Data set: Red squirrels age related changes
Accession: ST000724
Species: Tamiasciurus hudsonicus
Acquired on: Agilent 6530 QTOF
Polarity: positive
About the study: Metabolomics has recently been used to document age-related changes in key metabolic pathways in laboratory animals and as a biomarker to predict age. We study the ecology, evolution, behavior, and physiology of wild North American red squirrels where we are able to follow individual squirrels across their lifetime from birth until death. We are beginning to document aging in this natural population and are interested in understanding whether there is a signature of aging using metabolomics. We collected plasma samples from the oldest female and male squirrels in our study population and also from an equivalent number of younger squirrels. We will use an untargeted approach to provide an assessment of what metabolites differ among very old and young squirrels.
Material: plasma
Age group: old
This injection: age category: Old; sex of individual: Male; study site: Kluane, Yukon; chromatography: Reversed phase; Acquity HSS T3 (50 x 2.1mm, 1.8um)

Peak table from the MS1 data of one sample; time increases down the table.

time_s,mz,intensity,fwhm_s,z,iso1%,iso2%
1308,422.326,2.9e3,3,-,-,-
1308,807.576,1.5e4,2,1,52,18
1308,785.594,5.5e3,3,-,-,-
1308,431.260,4.4e3,3,-,-,-
1308,819.575,4.2e3,3,1,62,-
1308,725.531,3.5e3,3,1,53,-
1308,236.640,2.9e3,2,-,-,-
1309,410.326,1.1e4,3,-,-,-
1309,713.532,8.3e3,3,1,42,-
1309,375.288,5.1e3,3,-,-,-
1309,772.548,4.4e3,2,-,-,-
1309,579.423,1.6e4,3,1,35,-
1309,307.225,8.5e3,7,-,-,-
1309,557.441,6.0e3,3,1,35,-
1309,355.182,4.8e3,4,1,26,-
1309,641.467,4.4e3,2,-,-,-
1309,631.421,3.3e3,3,1,50,-
1310,239.132,1.4e4,3,-,-,-
1310,327.151,1.2e4,3,1,26,-
1310,303.231,8.0e3,6,-,-,-
1310,285.138,8.0e3,3,-,-,-
1310,263.235,7.9e3,4,-,-,-
1310,402.238,7.6e3,3,-,-,-
1310,564.305,5.6e3,3,-,-,-
1310,299.256,5.0e3,2,1,26,-
1310,245.149,4.0e3,3,-,-,-
1310,140.583,4.0e3,3,-,-,-
1310,326.164,3.0e3,3,-,-,-
1310,439.309,1.3e4,2,-,-,-
1310,298.134,8.0e3,3,-,-,-
1310,296.130,7.9e3,5,-,-,-
1310,506.325,6.9e3,3,1,38,14
1310,528.305,4.8e3,2,-,-,-
1310,361.236,3.7e3,3,-,-,-
1310,597.404,3.5e3,3,-,-,-
1310,271.157,3.5e3,3,-,-,-
1310,529.304,3.0e3,3,-,-,-
1310,300.128,2.9e3,3,-,-,-
1311,608.294,8.9e3,2,-,-,-
1311,598.264,7.2e3,2,-,-,-
